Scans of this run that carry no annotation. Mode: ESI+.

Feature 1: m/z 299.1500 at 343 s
(97.107, 14%), (142.131, 13%), (147.121, 17%), (171.080, 12%), (181.085, 16%), (223.137, 19%),
(236.071, 13%), (247.097, 12%), (251.197, 20%), (257.249, 18%), (258.267, 12%), (283.199, 12%),
(297.151, 21%), (297.183, 100%)

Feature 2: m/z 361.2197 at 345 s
(107.088, 54%), (141.073, 59%), (147.078, 55%), (150.061, 52%), (162.101, 52%), (163.077, 56%),
(169.103, 62%), (200.095, 51%), (213.153, 51%), (229.117, 80%), (259.069, 52%), (293.166, 53%),
(345.232, 54%), (359.226, 100%)

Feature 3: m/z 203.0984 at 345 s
(66.961, 7%), (97.940, 7%), (105.071, 8%), (121.065, 10%), (131.049, 16%), (140.893, 7%),
(144.002, 7%), (145.066, 25%), (146.073, 22%), (147.076, 9%), (160.052, 7%), (161.096, 100%),
(162.098, 12%), (175.111, 7%)

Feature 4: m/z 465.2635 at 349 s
(181.085, 46%), (261.147, 53%), (265.143, 84%), (278.184, 53%), (287.156, 40%), (333.204, 100%),
(334.207, 53%), (365.195, 50%), (377.222, 36%), (415.239, 38%), (429.264, 51%), (431.270, 44%),
(433.251, 52%), (463.280, 43%)

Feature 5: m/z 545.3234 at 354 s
(125.004, 67%), (165.094, 64%), (207.106, 66%), (217.120, 99%), (250.189, 67%), (261.142, 77%),
(345.203, 90%), (413.267, 77%), (511.329, 83%), (512.320, 79%), (513.313, 64%), (514.320, 91%),
(543.322, 100%), (543.383, 89%)

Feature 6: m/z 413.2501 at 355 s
(122.104, 74%), (135.118, 74%), (137.064, 78%), (179.066, 69%), (193.124, 66%), (207.117, 74%),
(213.164, 100%), (215.188, 71%), (245.058, 65%), (289.098, 90%), (352.292, 64%), (388.272, 71%),
(410.225, 65%), (411.262, 91%)

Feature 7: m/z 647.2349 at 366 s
(246.160, 6%), (301.142, 4%), (333.203, 13%), (334.209, 3%), (335.126, 100%), (336.131, 19%),
(337.130, 6%), (627.422, 2%)

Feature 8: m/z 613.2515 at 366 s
(205.124, 2%), (246.157, 5%), (247.160, 3%), (301.142, 33%), (302.146, 9%), (320.166, 2%),
(333.204, 23%), (334.208, 7%), (334.244, 2%), (335.126, 100%), (336.130, 27%), (337.128, 2%)

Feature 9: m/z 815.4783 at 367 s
(155.083, 63%), (159.077, 63%), (162.068, 81%), (192.100, 82%), (300.065, 63%), (333.204, 61%),
(356.187, 67%), (395.252, 92%), (401.234, 100%), (447.169, 72%), (461.174, 75%), (495.351, 82%),
(497.290, 63%), (811.573, 78%)

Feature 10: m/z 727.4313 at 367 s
(149.100, 57%), (179.074, 47%), (226.950, 46%), (235.073, 55%), (265.150, 44%), (306.864, 49%),
(335.128, 62%), (341.149, 60%), (385.240, 69%), (399.211, 49%), (413.270, 48%), (445.255, 44%),
(447.272, 100%), (545.347, 51%)

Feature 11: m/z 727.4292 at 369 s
(134.102, 50%), (245.089, 50%), (247.131, 55%), (285.181, 51%), (291.128, 54%), (295.169, 57%),
(301.142, 49%), (333.204, 100%), (350.192, 51%), (419.244, 84%), (472.734, 56%), (497.240, 48%),
(641.348, 62%), (698.427, 49%)

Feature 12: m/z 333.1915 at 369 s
(205.121, 5%), (206.127, 18%), (207.136, 8%), (238.080, 5%), (245.149, 12%), (246.158, 23%),
(247.161, 6%), (248.134, 4%), (259.169, 10%), (286.152, 4%), (287.162, 100%), (288.166, 21%),
(315.193, 10%), (331.261, 4%)

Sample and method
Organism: Cyanobacteria
Instrument: maXis
Preparation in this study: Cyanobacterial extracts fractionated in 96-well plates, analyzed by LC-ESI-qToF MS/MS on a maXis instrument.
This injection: method: LC-ESI-qToF MS/MS, maXis
Study: Cyanobacteria
